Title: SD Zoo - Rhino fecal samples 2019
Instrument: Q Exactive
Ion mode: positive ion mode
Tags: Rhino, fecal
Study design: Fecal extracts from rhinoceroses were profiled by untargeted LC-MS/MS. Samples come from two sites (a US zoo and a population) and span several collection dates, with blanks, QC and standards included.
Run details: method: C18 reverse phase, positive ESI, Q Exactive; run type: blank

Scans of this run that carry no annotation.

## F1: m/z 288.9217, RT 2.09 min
m/e	Abundance
90.9766	1.00
220.9336	0.27
238.6019	0.07
178.1266	0.07
93.1396	0.06
182.3215	0.06
269.6463	0.06
64.7634	0.06
114.5139	0.06
54.3337	0.04

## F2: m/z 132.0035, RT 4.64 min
m/e	Abundance
122.0191	1.00
99.0033	0.52
72.9372	0.43
113.9637	0.20
90.9478	0.14
97.0082	0.13
88.0043	0.10
100.0245	0.07
